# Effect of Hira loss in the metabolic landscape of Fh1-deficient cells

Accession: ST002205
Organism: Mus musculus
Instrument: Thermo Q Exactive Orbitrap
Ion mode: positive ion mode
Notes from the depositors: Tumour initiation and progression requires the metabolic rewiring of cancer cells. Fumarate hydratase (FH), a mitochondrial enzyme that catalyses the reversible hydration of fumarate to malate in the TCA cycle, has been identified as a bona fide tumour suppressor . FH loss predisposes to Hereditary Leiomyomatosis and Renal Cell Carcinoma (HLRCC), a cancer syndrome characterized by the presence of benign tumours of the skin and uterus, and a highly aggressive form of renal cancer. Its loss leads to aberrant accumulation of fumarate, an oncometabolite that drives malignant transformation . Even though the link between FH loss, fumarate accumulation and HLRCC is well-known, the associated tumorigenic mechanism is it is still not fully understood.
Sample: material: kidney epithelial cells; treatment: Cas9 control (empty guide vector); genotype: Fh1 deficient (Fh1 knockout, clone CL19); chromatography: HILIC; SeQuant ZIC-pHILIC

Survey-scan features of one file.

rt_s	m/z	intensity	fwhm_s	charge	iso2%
565	188.958	2.8e5	10	-	-
565	130.159	2.7e5	7	-	-
565	190.957	2.6e5	10	-	-
565	336.146	2.3e5	6	-	-
565	539.226	2.1e5	13	-	-
567	382.200	1.3e6	23	1	-
567	446.167	8.7e5	21	-	-
567	550.708	3.7e5	7	2	-
567	128.082	3.3e5	9	-	-
567	297.159	2.9e5	13	-	-
567	180.102	2.5e5	12	-	-
567	72.081	2.3e5	8	-	-
567	202.180	2.3e5	9	-	-
567	445.665	2.3e5	13	-	-
567	331.152	2.2e5	12	-	-
567	180.159	2.1e5	14	-	-
568	212.109	1.3e6	30	-	-
568	217.129	8.5e5	10	-	-
568	290.134	5.7e5	12	-	-
568	105.074	5.5e5	19	-	-
568	339.620	5.0e5	13	-	-
568	228.123	4.8e5	21	-	-
568	128.070	4.6e5	30	-	-
568	130.086	4.4e5	16	-	-
568	126.102	3.6e5	14	-	-
568	299.161	3.5e5	7	-	-
568	261.159	2.6e5	15	-	-
568	227.139	2.4e5	8	-	-
568	229.118	2.3e5	13	-	-
568	142.123	2.3e5	8	-	-
568	506.205	2.1e5	21	-	-
568	174.992	2.1e5	19	-	-
568	182.081	2.0e5	10	-	-
569	368.167	1.3e6	19	-	-
569	187.107	1.0e6	26	-	-
569	123.055	9.4e5	19	-	-
569	190.107	9.1e5	23	-	-
569	276.196	7.1e5	23	-	-
569	82.053	5.0e5	22	-	-
569	332.999	5.0e5	23	-	-
569	195.122	4.5e5	37	-	-
569	142.086	4.0e5	15	-	-
569	369.159	3.9e5	17	-	-
569	161.092	3.6e5	14	-	-
569	353.206	3.6e5	21	-	-
569	198.124	3.4e5	21	-	-
569	136.087	3.3e5	20	-	-
569	138.066	3.1e5	13	-	-
569	212.126	2.9e5	8	-	-
569	205.143	2.7e5	30	-	-
569	92.071	2.6e5	15	-	-
569	165.102	2.6e5	10	-	-
569	205.037	2.5e5	16	-	-
569	222.170	2.3e5	9	-	-
569	289.139	2.3e5	9	-	-
569	372.065	2.2e5	12	-	-
569	374.062	2.1e5	13	-	-
569	162.043	2.1e5	22	-	-
569	368.257	2.1e5	10	-	-
569	421.199	1.9e5	13	-	-
570	257.149	1.3e6	27	-	-
570	212.111	7.8e5	26	-	-
570	313.175	5.9e5	21	-	-
570	139.050	5.3e5	16	-	-
570	225.134	4.8e5	19	-	-
570	186.221	4.0e5	19	-	-
570	89.071	3.7e5	22	-	-
570	212.061	3.5e5	6	-	-
570	170.092	3.1e5	19	-	-
570	532.720	2.8e5	17	-	-
570	664.114	2.7e5	9	-	-
570	388.253	2.4e5	14	-	-
570	426.180	2.3e5	13	-	-
570	246.134	2.2e5	17	-	-
570	223.096	2.2e5	9	-	-
570	244.190	2.1e5	12	-	-
570	430.070	2.0e5	14	-	-
570	358.049	1.9e5	9	-	-
570	212.176	1.9e5	17	-	-
571	130.050	2.1e6	3	-	-
571	239.138	1.1e6	26	-	-
571	308.091	4.1e5	10	-	-
571	183.078	3.1e5	13	-	-
571	401.194	3.0e5	10	-	-
571	97.040	3.0e5	17	-	-
571	414.259	2.9e5	6	-	-
571	200.173	2.3e5	15	-	-
571	154.086	1.9e5	15	-	-
572	98.984	4.6e5	16	-	-
572	226.107	3.8e5	17	-	-
572	185.092	3.5e5	22	-	-
572	144.065	3.0e5	15	-	-
572	218.102	3.0e5	15	-	-
572	128.082	2.7e5	7	-	-
572	447.691	2.5e5	8	-	-
572	233.113	2.3e5	9	-	-
572	658.247	2.2e5	14	-	-
572	348.028	2.1e5	9	-	-
572	239.148	2.1e5	10	-	-
572	317.154	2.1e5	15	-	-
